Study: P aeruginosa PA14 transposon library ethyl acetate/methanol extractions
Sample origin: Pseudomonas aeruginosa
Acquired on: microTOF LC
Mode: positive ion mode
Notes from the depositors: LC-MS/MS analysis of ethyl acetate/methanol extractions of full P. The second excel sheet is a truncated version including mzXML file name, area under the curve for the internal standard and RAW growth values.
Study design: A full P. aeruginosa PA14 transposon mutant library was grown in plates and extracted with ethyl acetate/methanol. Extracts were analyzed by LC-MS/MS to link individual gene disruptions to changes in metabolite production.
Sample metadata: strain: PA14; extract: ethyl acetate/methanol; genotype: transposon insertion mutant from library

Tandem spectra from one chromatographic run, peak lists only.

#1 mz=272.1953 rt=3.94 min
s >25%: [159.067 270.184 272.199]
m 5-25%: [160.068 172.073 173.080 175.063 184.075 185.078 186.088 198.091]
w <5%: [68.011 116.049 120.038 146.073 147.076 158.059 159.165 162.058 168.080 174.060 176.993 183.062 187.086 188.072 194.085 196.776 199.088 200.108 212.113 214.123 225.118 226.066 228.141 237.075 256.080]

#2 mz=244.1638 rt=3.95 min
s >25%: [159.064 244.168]
m 5-25%: [104.044 146.065 160.072 172.066 175.065 186.055 186.131 188.995]
w <5%: [145.050 147.068 158.058 168.077 173.080 185.098 200.072 209.061 242.160]

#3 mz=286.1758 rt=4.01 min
s >25%: [158.057 159.066 162.052 175.064 184.073 185.081 186.058 198.087 286.178]
m 5-25%: [116.047 118.070 132.087 144.046 146.059 147.063 148.075 156.946 160.066 164.109 171.074 172.073 174.059 176.067 183.066 188.069 193.083 199.094 200.108 210.083 212.104 226.117 240.138 241.141 243.150 245.152 284.213]

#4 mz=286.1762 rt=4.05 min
s >25%: [159.065 184.075 198.090 286.178]
m 5-25%: [85.029 146.059 147.066 158.058 160.073 162.055 172.074 174.052 175.061 176.072 180.076 183.066 185.074 186.061 188.069 199.093 212.102 242.146 284.200]
w <5%: [88.077 103.052 154.063 156.068 163.047 170.062 171.060 173.953 189.065 191.139 200.070 240.144 245.141]

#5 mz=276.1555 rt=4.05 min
s >25%: [147.069 175.062 274.179 276.159]
m 5-25%: [116.049 130.058 145.050 146.062 159.066 172.071 176.985 182.075 184.093 186.096 187.098 188.072 189.073 202.078 217.099 230.118 273.208]

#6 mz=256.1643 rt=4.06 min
s >25%: [159.066 172.072 175.061 186.052 256.167]
m 5-25%: [146.052 149.934 158.058 160.067 161.045 162.041 168.077 173.088 174.059 176.070 178.055 184.071 185.086 187.045 188.073 189.082 198.087 200.071 201.073 202.087 212.141]

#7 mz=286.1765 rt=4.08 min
s >25%: [159.066 172.073 175.058 184.073 198.089 286.176]
m 5-25%: [90.038 143.060 147.068 162.054 163.057 171.064 173.079 174.054 183.063 185.077 186.061 187.059 188.071 197.079 199.098 210.084 212.099 227.184 241.135 242.195 270.177 284.202]
w <5%: [132.043 142.086 156.079 177.039 200.062 238.106 240.130 271.189]

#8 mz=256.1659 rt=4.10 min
s >25%: [159.069 175.061 186.053 256.169]
m 5-25%: [145.049 146.057 147.060 150.935 158.057 169.044 172.073 173.085 174.049 183.056 184.070 185.048 188.071 188.136 198.092 199.098 200.098 201.073 202.099 226.002 226.103]

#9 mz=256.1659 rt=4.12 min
s >25%: [159.065 160.069 172.074 175.059 184.075 186.053 256.166]
m 5-25%: [130.065 146.057 147.066 155.066 158.057 168.085 170.057 173.084 174.057 180.059 185.080 186.848 188.067 189.143 198.089 200.111 202.078 216.105 230.922]

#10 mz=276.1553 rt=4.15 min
s >25%: [175.060 176.068 274.180]
m 5-25%: [132.048 146.061 147.067 158.058 159.071 172.067 173.082 174.076 188.072 189.073 203.090 211.214 252.968 276.158]
w <5%: [96.896 148.075 160.078 163.063 170.058 186.098 187.089 190.083 202.084 216.096 217.119 230.109 234.189 258.186 272.240 272.777 273.202 274.045]

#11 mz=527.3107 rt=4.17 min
s >25%: [270.183]
m 5-25%: [133.027 184.073 211.158 260.166 271.188 272.193 329.112]
w <5%: [172.075 186.079 243.180 258.192 261.162 268.164 273.198 284.126 355.105 357.188 381.269 382.268 395.053 395.763 423.274 527.310]

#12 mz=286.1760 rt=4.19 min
s >25%: [159.065 286.179]
m 5-25%: [146.059 158.054 160.074 172.074 173.083 175.062 183.066 184.074 185.077 186.075 188.067 198.089 199.093 226.122 268.166 270.181 284.197]
w <5%: [130.059 145.050 147.071 154.069 156.084 162.055 166.067 167.055 170.061 174.053 176.065 196.076 197.079 201.071 202.085 227.134 240.150]

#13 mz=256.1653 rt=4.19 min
s >25%: [159.065 172.077 175.060 184.077 186.061 256.169]
m 5-25%: [115.056 117.047 130.059 132.047 146.054 147.066 158.056 160.074 174.060 174.989 176.061 185.082 188.103 197.134 198.093 200.099 220.182 229.067]
w <5%: [162.066 165.820 173.089 252.269]

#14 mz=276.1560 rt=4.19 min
s >25%: [175.060 274.180]
m 5-25%: [146.062 159.066 160.070 172.079 173.072 176.062 188.068 202.085 273.203]
w <5%: [120.081 130.064 144.051 145.070 147.069 158.059 161.078 162.054 164.060 174.060 185.122 185.775 186.090 187.094 190.083 200.108 202.176 203.086 212.160 217.119 228.093 242.157 244.135 250.087 257.173]

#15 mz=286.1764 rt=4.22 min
s >25%: [159.066 172.075 175.060 184.074 198.092 286.178]
m 5-25%: [130.061 146.061 147.066 156.076 158.058 162.054 170.058 173.081 174.050 183.067 185.078 186.073 188.070 199.099 212.109 214.119 226.123 284.200]
w <5%: [157.090 160.070 171.063 180.077 182.097 189.083 202.084 211.099 213.111 240.132 268.170 270.188]

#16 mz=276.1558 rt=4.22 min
s >25%: [175.062 274.181]
m 5-25%: [146.058 147.066 159.067 160.070 162.055 172.075 176.065 178.049 186.088 188.072 202.084 230.110 273.199]
w <5%: [92.052 119.063 120.046 132.048 133.049 137.057 158.057 173.084 174.053 184.085 189.073 234.941]

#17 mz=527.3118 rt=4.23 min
s >25%: [270.187 272.193]
m 5-25%: [154.140 184.068 185.081 211.128 230.245 252.269 268.165 269.869 275.268 285.137 286.193 306.279 314.161 331.110 357.199 370.108 381.264 382.261 387.350 423.262]
w <5%: [271.180 326.193 434.370]

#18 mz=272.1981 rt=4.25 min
s >25%: [159.067 172.074 184.075 270.185 272.201]
m 5-25%: [168.078 185.081 186.088]
w <5%: [130.063 131.069 146.057 158.060 160.071 169.086 173.081 175.060 188.065 198.091 199.092]

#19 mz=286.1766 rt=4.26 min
s >25%: [159.065 175.061 184.076 198.089 286.179]
m 5-25%: [144.049 146.061 158.060 160.072 162.054 172.075 173.081 183.068 185.081 186.085 187.063 188.071 196.073 199.092 200.100 202.089 212.110 240.137 270.184 284.199]
w <5%: [117.054 147.066 170.062 174.053 176.064 181.088 189.078 210.094 214.108 216.106 226.129]

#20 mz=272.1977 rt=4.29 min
s >25%: [159.067 270.184 272.201]
m 5-25%: [160.070 172.074 184.074 185.081 186.087]
w <5%: [130.064 158.061 168.078 169.080 173.080 175.060 183.065 187.090 188.069 198.090 199.097]

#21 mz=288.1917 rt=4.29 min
s >25%: [159.066 286.180 288.195]
m 5-25%: [146.056 158.056 160.071 162.055 172.075 175.061 184.073 186.083 188.069 198.088 199.092]
w <5%: [116.050 130.064 133.055 144.041 163.053 170.054 173.077 174.053 176.066 177.042 183.068 185.081 197.080 200.103 201.074 212.106 214.120 216.111 226.113 228.140 240.137 270.178]

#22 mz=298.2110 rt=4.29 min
s >25%: [172.071 298.214]
m 5-25%: [103.046 132.043 143.076 158.170 159.065 160.068 173.082 184.076 196.071 202.078 210.089 211.100 212.110 296.202]
w <5%: [146.057 158.058 175.065 268.164]

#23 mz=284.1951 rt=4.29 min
s >25%: [158.057 159.066 162.051 172.076 175.060 183.068 184.073 185.081 186.058 198.090 284.199]
m 5-25%: [131.073 132.080 144.041 145.054 146.058 147.071 160.069 170.088 171.067 173.079 174.055 176.069 177.043 188.070 199.092 202.086 210.094 212.107 213.108 214.118 216.108 226.118 227.131 240.128 268.168]

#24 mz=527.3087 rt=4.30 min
s >25%: [270.185]
m 5-25%: [185.081 211.125 260.166 268.164 272.199 273.198 298.024 355.273 357.166 381.254 400.380 527.314]
w <5%: [184.076 209.162 271.190 290.240 300.903 359.189 382.248]

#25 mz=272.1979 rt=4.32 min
s >25%: [159.068 184.075 270.186 272.201]
m 5-25%: [172.075 185.080]
w <5%: [130.064 158.057 160.072 168.079 173.080 175.061 186.087 187.091 198.089]

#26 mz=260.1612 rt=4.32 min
s >25%: [175.061 186.054 258.149 260.164]
m 5-25%: [133.049 146.060 147.065 176.064 187.060 188.069]
w <5%: [104.049 130.060 132.046 148.066 158.058 160.068 162.052 174.055 177.065 184.105 189.074 190.085 200.076 201.075 202.088 203.086 214.086 216.105]

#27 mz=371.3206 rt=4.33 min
s >25%: [268.263]
m 5-25%: [269.267 270.177 272.195]
w <5%: [71.018 119.920 172.067 184.076 186.088 211.201 212.225 254.258 255.234 270.271 298.310 328.257 369.299]

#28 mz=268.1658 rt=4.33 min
s >25%: [184.074 185.081]
m 5-25%: [159.066 168.079 172.075 186.087 198.091]
w <5%: [158.059 160.073 173.085 210.090]

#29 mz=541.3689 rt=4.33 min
s >25%: [270.183 272.200]
m 5-25%: [271.184 273.204]
w <5%: [237.046 286.180 288.199 298.277 327.080]

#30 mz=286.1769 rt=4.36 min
s >25%: [159.066 184.074 198.090 286.180]
m 5-25%: [146.059 156.078 158.059 160.072 162.053 172.075 174.057 175.061 183.067 185.079 188.069 199.095 212.106 226.120 240.138]
w <5%: [116.048 130.063 144.046 167.070 168.079 171.062 173.081 176.069 177.038 186.071 187.063 196.079 202.083 228.139 254.147 268.164 284.199]

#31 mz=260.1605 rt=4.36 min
s >25%: [175.061 260.164]
m 5-25%: [146.059 147.068 186.053 187.054 188.070 202.085 258.145]
w <5%: [119.077 120.074 133.052 143.932 148.075 158.061 160.068 162.066 174.052 176.065 178.047 184.069 189.082 190.084 200.070 203.086]

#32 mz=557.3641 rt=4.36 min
s >25%: [270.183 272.202 286.180]
m 5-25%: [160.068 271.188 273.200 287.181 288.200 314.036]
w <5%: [158.058 159.070 162.066 174.055 184.074 185.090 188.086 198.093 199.100 210.085 212.104 242.743 257.081 276.157 284.177 285.202 285.299 299.203 313.788 318.105 408.289 450.357 509.209 538.354]

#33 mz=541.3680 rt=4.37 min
s >25%: [270.186 272.198]
m 5-25%: [271.186 273.201]
w <5%: [172.076 185.077 526.207]

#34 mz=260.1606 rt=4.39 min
s >25%: [175.061 260.164]
m 5-25%: [146.059 147.065 176.063 186.053 188.070 258.149]
w <5%: [93.057 94.062 106.070 130.069 132.080 133.049 144.039 148.075 157.050 159.061 174.055 177.065 183.066 187.061 189.080 190.083 199.063 200.093 201.074 202.083 211.066 214.124]

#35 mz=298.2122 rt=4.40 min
s >25%: [159.067 172.075 298.216]
m 5-25%: [173.081 183.074 184.076 185.081 210.109 214.124 296.206]
w <5%: [120.046 130.068 135.027 144.070 147.069 158.061 159.003 160.078 162.050 169.087 186.088 197.087 198.102 199.099 200.108 224.106 225.109 228.141 240.148 256.178 281.115]

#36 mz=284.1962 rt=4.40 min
s >25%: [159.066 160.074 172.070 175.061 184.071 186.057 198.090 284.198]
m 5-25%: [114.087 119.070 130.063 146.053 150.044 156.077 158.065 161.078 162.051 168.085 173.072 174.051 176.076 180.085 182.096 183.064 185.079 188.069 196.071 199.095 200.072 201.071 202.094 212.100 235.117 240.140 258.125 258.196]

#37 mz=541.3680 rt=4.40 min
s >25%: [270.184 272.197]
m 5-25%: [185.083 271.187 273.204]
w <5%: [217.260 270.984 272.307 286.193]

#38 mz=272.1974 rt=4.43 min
s >25%: [159.067 172.074 184.075 270.185 272.201]
m 5-25%: [160.071 173.080 185.080 186.088]
w <5%: [130.064 158.057 168.079 169.082 174.086 175.061 183.068 187.092 188.071 198.090 199.092 212.104]

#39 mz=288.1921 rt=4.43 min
s >25%: [159.067 288.196]
m 5-25%: [160.069 162.054 172.073 175.061 186.083 286.182]
w <5%: [104.045 130.066 143.069 144.044 146.059 147.061 148.067 158.057 163.055 173.084 174.057 176.064 177.050 184.076 185.080 187.092 188.071 189.079 197.135 198.090 201.070 202.091 204.095 212.104 214.114 240.138 242.157 270.182]

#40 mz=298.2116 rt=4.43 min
s >25%: [159.067 172.074 298.216]
m 5-25%: [158.054 173.080 184.073 186.085 210.092 296.201]
w <5%: [145.047 146.050 154.061 160.069 162.050 171.057 174.070 176.069 183.068 185.081 188.063 189.070 196.075 198.091 199.171 200.105 202.079 211.099 213.110 214.124 224.101 228.142 228.209 240.128 241.107 256.203]
